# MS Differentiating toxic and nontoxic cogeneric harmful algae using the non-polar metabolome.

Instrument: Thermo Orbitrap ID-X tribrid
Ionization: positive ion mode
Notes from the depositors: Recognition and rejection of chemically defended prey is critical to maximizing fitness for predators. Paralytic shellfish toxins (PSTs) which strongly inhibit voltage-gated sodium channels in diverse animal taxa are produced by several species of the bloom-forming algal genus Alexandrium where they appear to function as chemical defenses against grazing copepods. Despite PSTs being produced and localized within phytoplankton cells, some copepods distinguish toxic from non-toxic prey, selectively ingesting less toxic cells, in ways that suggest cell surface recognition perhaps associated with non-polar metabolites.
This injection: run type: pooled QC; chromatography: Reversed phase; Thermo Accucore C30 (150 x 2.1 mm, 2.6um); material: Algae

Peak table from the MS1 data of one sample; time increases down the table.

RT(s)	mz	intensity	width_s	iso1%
484	1040.901	1.4e6	4	80
484	852.765	1.2e6	4	60
484	1652.398	7.9e5	3	82
484	1626.384	7.5e5	3	132
484	1791.545	6.2e5	4	-
484	808.754	5.7e5	4	-
484	1680.423	5.6e5	6	-
484	826.750	5.4e5	5	-
484	984.838	5.4e5	4	89
485	832.739	2.4e6	6	58
485	1733.496	1.4e6	3	101
485	961.762	1.1e6	3	76
485	1684.484	5.8e5	4	-
485	815.653	5.7e5	4	63
485	549.488	2.2e6	4	51
485	1749.482	1.8e6	6	72
485	1671.444	1.3e6	5	100
485	707.634	7.7e5	4	-
485	1677.402	5.6e5	8	-
486	1576.368	4.6e6	3	118
486	1550.353	2.5e6	3	112
486	836.770	1.1e6	4	57
486	1792.544	7.3e5	4	-
486	848.771	6.4e5	2	-
486	1185.000	5.5e5	4	98
486	882.755	3.1e6	8	63
486	850.786	2.9e6	4	58
486	773.663	2.9e6	4	52
486	495.441	2.4e6	4	26
486	1519.382	1.6e6	3	124
486	1164.914	1.3e6	16	72
486	1525.341	6.8e5	2	-
486	1086.870	6.4e5	9	-
487	970.786	4.5e6	4	68
487	523.472	1.2e6	6	49
487	835.750	5.9e5	4	-
487	1158.984	5.6e5	3	-
488	1673.457	1.6e6	8	129
488	1602.384	1.1e6	3	62
488	1475.069	7.6e5	3	-
488	928.775	5.5e5	4	77
488	1477.317	4.7e6	4	117
488	1597.428	2.5e6	4	111
488	1623.443	2.0e6	6	120
488	1482.272	1.7e6	3	90
488	1629.403	7.7e5	4	-
489	1451.301	2.5e6	3	92
489	854.760	2.0e6	4	51
489	1456.257	6.9e5	3	103
489	849.764	3.7e6	4	20
489	902.729	1.7e6	6	-
489	955.852	1.6e6	4	-
489	1132.927	1.3e6	5	-
489	944.770	1.1e6	5	73
489	742.675	1.0e6	4	34
489	1068.895	1.0e6	4	76
489	1878.556	9.0e5	2	-
489	1727.498	8.8e5	3	-
489	1584.319	7.9e5	3	-
489	877.805	6.5e5	3	-
489	1776.510	6.4e5	3	134
489	1082.911	6.2e5	4	74
490	756.690	3.8e6	4	39
490	1529.348	3.7e6	4	117
490	1579.364	2.6e6	3	111
490	727.638	2.0e6	4	48
490	941.836	2.0e6	4	-
490	1650.462	2.0e6	4	46
490	1118.911	2.0e6	4	69
490	1024.833	1.5e6	4	71
490	1553.348	1.4e6	3	120
490	1725.490	1.2e6	3	-
490	741.654	1.0e6	3	66
490	726.643	1.0e6	4	23
490	924.803	9.0e5	4	-
490	1704.430	6.9e5	4	74
490	1090.904	6.9e5	4	93
490	1192.940	6.7e5	7	-
490	1750.495	6.2e5	4	-
490	714.643	5.4e5	5	-
490	1388.176	3.3e6	4	90
490	1508.288	2.0e6	4	95
490	1700.478	2.0e6	4	71
490	1053.788	1.3e6	4	82
490	849.774	9.3e5	6	-
490	1558.304	5.5e5	4	106
491	825.694	3.7e6	6	59
491	1534.304	1.3e6	5	106
491	875.710	1.3e6	5	83
491	1628.397	6.8e5	9	-
491	935.789	6.6e5	4	-
491	1660.500	5.7e5	2	131
491	1877.553	5.6e5	3	-
491	1852.542	5.5e5	4	-
491	851.710	2.4e6	14	66
491	1190.932	1.6e6	8	-
491	982.822	1.3e6	4	73
491	1133.930	1.0e6	4	67
491	1585.323	7.0e5	4	-
492	1114.901	1.4e6	6	79
492	1202.911	1.3e6	3	85
492	1214.932	1.1e6	8	109
492	894.812	1.0e6	3	70
492	907.794	6.9e5	3	-
493	958.822	1.4e6	3	49
493	1191.936	1.3e6	7	-
494	954.791	3.3e6	3	70
494	1089.889	1.0e6	8	-
494	834.755	9.5e5	7	-
494	968.865	8.5e5	2	-
494	1822.496	8.3e5	3	133
494	1064.885	6.5e5	4	-
494	877.726	4.5e6	4	50
494	1794.485	3.9e6	4	155
494	972.801	2.2e6	3	71
494	904.776	1.3e6	4	46
494	1167.935	1.2e6	9	-
494	1605.380	5.4e5	4	-
495	918.840	2.9e6	7	-
495	928.832	1.2e6	3	61
495	976.833	1.8e6	6	-
495	1034.902	1.3e6	7	-
495	964.816	1.0e6	4	-
495	1879.569	1.0e6	8	159
495	963.812	9.5e5	6	-
495	1646.279	7.2e5	3	-
496	1701.490	4.3e6	3	114
496	1675.475	2.9e6	4	113
496	173.449	1.7e6	7	-
496	1834.500	1.4e6	6	-
496	1699.475	1.3e6	3	-
496	1782.474	9.4e5	7	140
496	1004.864	8.4e5	6	81
496	573.488	8.1e5	6	-
496	930.751	5.5e5	8	-
496	856.776	3.7e6	5	46
496	978.848	3.1e6	5	65
496	173.448	2.1e6	6	-
496	577.519	1.8e6	4	-
496	1088.885	1.1e6	10	-
496	809.743	8.1e5	6	-
496	1851.013	7.4e5	5	-
496	1858.508	7.2e5	4	100
496	943.715	6.7e5	8	75
496	649.519	5.8e5	4	-
496	910.787	5.7e5	7	-
497	1757.465	2.0e6	7	-
497	551.503	1.4e6	4	-
497	623.504	9.5e5	4	-
497	919.843	8.3e5	6	-
497	903.821	6.7e5	6	-
497	1033.899	3.0e6	7	-
497	1755.520	2.5e6	4	31
497	578.522	1.1e6	4	-
497	964.833	1.0e6	8	81
497	1218.956	9.9e5	7	-
497	937.799	9.0e5	5	-
498	808.739	1.7e6	6	-
499	1832.493	1.5e6	6	160
499	1756.462	1.3e6	7	-
499	940.833	1.1e6	3	-
499	1780.462	8.2e5	3	98
499	1730.447	7.7e5	3	150
499	875.790	7.3e5	4	-
499	1216.948	1.8e6	7	97
499	1806.477	1.6e6	4	122
499	1166.932	1.1e6	11	-
499	1735.516	1.0e6	3	95
499	1758.468	9.1e5	7	-
499	917.700	8.3e5	2	-
500	1152.895	2.5e6	4	79
500	1050.849	1.1e6	4	50
500	1008.838	8.0e5	4	-
500	792.781	6.9e5	4	37
500	782.724	6.7e5	5	-
500	1860.515	5.9e5	3	-
500	908.807	3.1e6	4	76
500	978.885	5.5e5	3	-
501	1193.951	2.0e6	7	-
501	1896.516	8.5e5	3	89
501	1940.582	8.0e5	3	95
501	1868.504	2.6e6	4	166
501	835.758	6.9e5	14	24
502	979.773	3.1e6	4	75
502	1044.896	2.8e6	4	72
502	1058.911	1.7e6	4	88
502	1192.948	1.7e6	7	-
502	1002.849	1.1e6	3	70
502	493.408	9.5e5	7	-
502	828.744	5.4e5	3	62
502	953.757	3.1e6	5	65
502	1243.967	1.1e6	7	48
502	1142.931	1.0e6	6	80
502	458.420	6.3e5	7	-
502	886.786	5.6e5	5	55
503	1003.773	7.2e5	4	87
503	1194.955	6.0e5	7	-
504	492.405	2.0e6	7	-
504	413.266	8.3e5	4	34
504	929.757	3.6e6	3	57
